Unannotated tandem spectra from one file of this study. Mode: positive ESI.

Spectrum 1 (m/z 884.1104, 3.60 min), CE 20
above 50% of base peak: [460.050]
15-50%: [494.056 529.144 609.101 653.089]
4-15%: [152.071 167.057 178.228 275.992 323.107 324.110 367.097 367.150 384.123 414.098 419.026 422.071 455.125 477.030 531.122 573.134]
below 4%: [378.087]

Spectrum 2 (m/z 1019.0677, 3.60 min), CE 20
above 50% of base peak: [522.977]
15-50%: [275.992]
4-15%: [70.995 152.071 171.056 178.226 207.847 232.027 329.829 377.808 404.728 434.203 555.444 609.945 637.932 639.086 651.593 682.360 715.032 822.432 886.115 925.890]

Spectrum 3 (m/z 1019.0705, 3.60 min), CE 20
above 50% of base peak: [522.977]
4-15%: [132.879 152.070 232.028 275.991 683.187 801.744]
below 4%: [52.033 117.902 125.856 249.055 792.559 962.997]

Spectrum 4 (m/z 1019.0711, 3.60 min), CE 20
above 50% of base peak: [522.977]
15-50%: [152.071]
4-15%: [149.921 161.798 199.149 232.028 249.055 275.992 291.967 312.251 321.985 325.805 354.927 449.781 523.021 685.293 724.117 854.402 896.217]
below 4%: [351.032 460.000 812.104]

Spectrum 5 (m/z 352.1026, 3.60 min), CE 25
above 50% of base peak: [176.070]
4-15%: [189.068]

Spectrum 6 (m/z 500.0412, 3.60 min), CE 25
above 50% of base peak: [360.053]
15-50%: [269.021]
4-15%: [226.015 244.026 287.985 306.956 348.978]
below 4%: [251.994 421.039 440.008]

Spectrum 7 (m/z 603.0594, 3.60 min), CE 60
above 50% of base peak: [134.060]
4-15%: [224.001 237.007]
below 4%: [238.986 354.029]

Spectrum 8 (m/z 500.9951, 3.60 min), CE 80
above 50% of base peak: [208.028]
15-50%: [226.039]
4-15%: [56.965 97.992 116.002 134.013 148.991 167.002 185.012 190.018]
below 4%: [134.060]

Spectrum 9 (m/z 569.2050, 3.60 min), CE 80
above 50% of base peak: [277.089]
4-15%: [115.036]

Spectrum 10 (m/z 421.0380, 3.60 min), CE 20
above 50% of base peak: [287.985]
15-50%: [305.996 421.039]
4-15%: [269.975]

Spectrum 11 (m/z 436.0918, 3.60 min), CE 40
above 50% of base peak: [171.011]
below 4%: [85.029]

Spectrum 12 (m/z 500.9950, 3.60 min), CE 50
above 50% of base peak: [287.985]
15-50%: [208.028 226.039 269.974 305.995]
4-15%: [134.060 206.012]
below 4%: [116.002 224.023]

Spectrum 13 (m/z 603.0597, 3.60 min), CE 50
above 50% of base peak: [134.060]
4-15%: [354.029 372.039]
below 4%: [224.001 237.007]

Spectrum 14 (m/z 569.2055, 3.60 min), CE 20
above 50% of base peak: [569.205]
4-15%: [423.148]
below 4%: [167.056 178.227 204.086]

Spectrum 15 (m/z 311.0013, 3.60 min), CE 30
above 50% of base peak: [287.985]
15-50%: [208.028 269.975 305.996]
4-15%: [206.013 226.039]

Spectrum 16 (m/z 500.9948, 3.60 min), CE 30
above 50% of base peak: [287.985]
15-50%: [269.974 305.995 421.039]
4-15%: [361.050]

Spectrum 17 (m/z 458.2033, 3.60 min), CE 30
above 50% of base peak: [379.036]
15-50%: [287.986 458.203]
4-15%: [134.060 152.070 203.107 221.118 282.042 305.996 331.210 334.052 360.053]
below 4%: [167.057 282.171 307.953 359.928 361.051 378.042 378.086]

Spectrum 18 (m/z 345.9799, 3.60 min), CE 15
above 50% of base peak: [303.957]
15-50%: [224.001 266.022 285.947 345.979]
4-15%: [284.033 321.968]
below 4%: [248.996]

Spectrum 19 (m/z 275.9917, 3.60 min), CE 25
above 50% of base peak: [196.035]
4-15%: [275.992]

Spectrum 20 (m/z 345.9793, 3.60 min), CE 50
above 50% of base peak: [224.001]
4-15%: [131.974 134.060 193.990 196.006 221.985]
below 4%: [212.001 239.995]

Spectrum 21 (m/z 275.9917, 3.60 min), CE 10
above 50% of base peak: [275.992]
15-50%: [196.035]
below 4%: [258.114]

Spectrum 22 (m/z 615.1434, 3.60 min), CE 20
above 50% of base peak: [323.107 367.096 384.123]
15-50%: [340.133]
4-15%: [160.043 229.064]
below 4%: [189.070 273.054]

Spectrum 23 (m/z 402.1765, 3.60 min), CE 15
above 50% of base peak: [402.176]
15-50%: [226.144]

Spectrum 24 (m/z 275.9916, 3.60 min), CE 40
above 50% of base peak: [196.035]

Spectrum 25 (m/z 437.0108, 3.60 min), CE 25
above 50% of base peak: [357.053]
15-50%: [303.958 375.064]
4-15%: [134.060 224.001 285.947 287.985 339.043]

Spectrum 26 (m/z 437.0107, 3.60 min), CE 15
above 50% of base peak: [357.053]
15-50%: [303.958 375.064 437.009]
4-15%: [285.947]

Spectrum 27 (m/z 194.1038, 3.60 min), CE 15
above 50% of base peak: [194.104]
below 4%: [194.082]

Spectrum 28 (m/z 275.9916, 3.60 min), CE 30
above 50% of base peak: [196.035]

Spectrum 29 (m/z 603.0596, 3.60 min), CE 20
above 50% of base peak: [372.039]
15-50%: [451.996]
4-15%: [357.053 390.050]

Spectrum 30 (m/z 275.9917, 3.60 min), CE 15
above 50% of base peak: [196.035 275.992]

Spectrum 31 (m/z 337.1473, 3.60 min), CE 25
above 50% of base peak: [337.147]
below 4%: [162.055 223.014 241.025]

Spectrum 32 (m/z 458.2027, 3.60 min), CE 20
above 50% of base peak: [379.036 458.203]
4-15%: [282.041 282.171 334.051]
below 4%: [287.986 360.053 378.043 378.086 440.192]

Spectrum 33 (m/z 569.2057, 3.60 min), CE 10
above 50% of base peak: [569.205]

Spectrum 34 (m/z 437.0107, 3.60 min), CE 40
above 50% of base peak: [134.060]
15-50%: [224.001]
4-15%: [221.985 239.996 285.947 303.957 315.043 339.043 357.053]
below 4%: [287.985 375.064]

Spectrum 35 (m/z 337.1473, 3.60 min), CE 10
above 50% of base peak: [337.147]
below 4%: [223.014 241.024]

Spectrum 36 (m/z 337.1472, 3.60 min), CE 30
above 50% of base peak: [337.147]
below 4%: [162.055 223.014 241.025 259.035]

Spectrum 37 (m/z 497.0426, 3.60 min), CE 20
above 50% of base peak: [345.979 357.054 437.010]
15-50%: [285.947 303.958 375.064]
4-15%: [232.028 249.054 266.022 284.033 377.027]
below 4%: [224.001 417.062]

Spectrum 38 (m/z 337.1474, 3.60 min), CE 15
above 50% of base peak: [337.147]
below 4%: [223.014]

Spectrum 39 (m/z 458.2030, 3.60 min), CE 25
above 50% of base peak: [379.036]
15-50%: [458.203]
4-15%: [134.060 152.071 167.056 232.028 282.041 282.170 287.985 334.052 359.927 360.053 378.039]

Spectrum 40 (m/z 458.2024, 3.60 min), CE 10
above 50% of base peak: [458.202]
below 4%: [282.170 379.036 440.191]

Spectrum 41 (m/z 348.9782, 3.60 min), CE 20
above 50% of base peak: [226.016 244.026]
15-50%: [269.021 306.956]
4-15%: [226.999 251.995 270.005 287.032]
below 4%: [324.967]

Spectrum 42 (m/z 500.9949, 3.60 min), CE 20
above 50% of base peak: [421.038]
15-50%: [287.985]
4-15%: [269.975 305.996 361.050]
below 4%: [270.018]

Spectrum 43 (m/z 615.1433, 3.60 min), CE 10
above 50% of base peak: [384.123]
4-15%: [367.096]

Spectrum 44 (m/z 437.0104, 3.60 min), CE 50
above 50% of base peak: [134.060]
15-50%: [224.001]
below 4%: [193.990 221.985 239.995 339.043]

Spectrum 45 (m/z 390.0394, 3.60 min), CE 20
above 50% of base peak: [287.986 330.008]
15-50%: [269.021 269.975 305.996]
4-15%: [226.015 244.026 306.956 348.018 348.978]
below 4%: [251.995 270.019]

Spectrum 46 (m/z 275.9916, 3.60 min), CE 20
above 50% of base peak: [196.035]
15-50%: [275.992]

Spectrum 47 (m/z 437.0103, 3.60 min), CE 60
above 50% of base peak: [134.060]
15-50%: [224.001]
4-15%: [111.044 121.040 196.006 208.028]
below 4%: [131.974 193.990 209.032 226.039]

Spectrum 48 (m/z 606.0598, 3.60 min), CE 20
above 50% of base peak: [375.038]
15-50%: [454.995]
4-15%: [360.053 374.040 473.005]

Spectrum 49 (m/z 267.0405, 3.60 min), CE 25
above 50% of base peak: [181.029 199.039 225.019]
15-50%: [207.008 243.029]
4-15%: [163.018 197.984 225.128]
below 4%: [154.048]

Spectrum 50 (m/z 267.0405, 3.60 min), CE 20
above 50% of base peak: [225.019]
15-50%: [181.029 199.039 243.029]
4-15%: [163.018 207.008 225.128 267.041]

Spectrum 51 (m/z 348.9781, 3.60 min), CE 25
above 50% of base peak: [226.015 226.999 244.026]
15-50%: [251.995 269.021 306.956]
4-15%: [245.010]
below 4%: [270.005]

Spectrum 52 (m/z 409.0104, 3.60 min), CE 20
above 50% of base peak: [269.021]
15-50%: [226.015 244.026 348.978]
4-15%: [251.994 287.031 306.956 329.051 366.989]

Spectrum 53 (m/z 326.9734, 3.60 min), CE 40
above 50% of base peak: [224.001]
4-15%: [100.076 193.990 212.001 221.985 239.995 303.957]
below 4%: [131.974 196.006 285.947]

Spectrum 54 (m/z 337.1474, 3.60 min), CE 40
above 50% of base peak: [337.147]
below 4%: [84.081 117.085 129.102 142.018 160.028 161.071 162.055 178.227 241.025]

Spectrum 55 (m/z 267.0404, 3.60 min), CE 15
above 50% of base peak: [225.019]
15-50%: [243.029 267.041]
4-15%: [181.029 199.039 207.008 223.051]
below 4%: [241.061 243.989]

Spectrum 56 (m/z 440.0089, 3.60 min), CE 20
above 50% of base peak: [360.052]
4-15%: [306.956]
below 4%: [209.011]

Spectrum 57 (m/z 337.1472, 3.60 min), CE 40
above 50% of base peak: [337.147]
15-50%: [223.014 241.025]
4-15%: [56.965 162.055 163.028 259.035]
below 4%: [110.071 144.081 145.017 161.079 170.027 189.007 267.002]

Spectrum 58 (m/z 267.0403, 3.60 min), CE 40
above 50% of base peak: [181.029 199.039]
15-50%: [56.965 136.007 154.018 163.018]
4-15%: [94.029 110.071 152.002 170.013 186.968 204.978 217.050 225.018 243.029]
below 4%: [124.007 172.028]

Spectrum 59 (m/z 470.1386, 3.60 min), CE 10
above 50% of base peak: [470.138]
below 4%: [299.085]

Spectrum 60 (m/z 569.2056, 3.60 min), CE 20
above 50% of base peak: [569.206]
4-15%: [423.148]

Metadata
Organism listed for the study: Homo sapiens
Study: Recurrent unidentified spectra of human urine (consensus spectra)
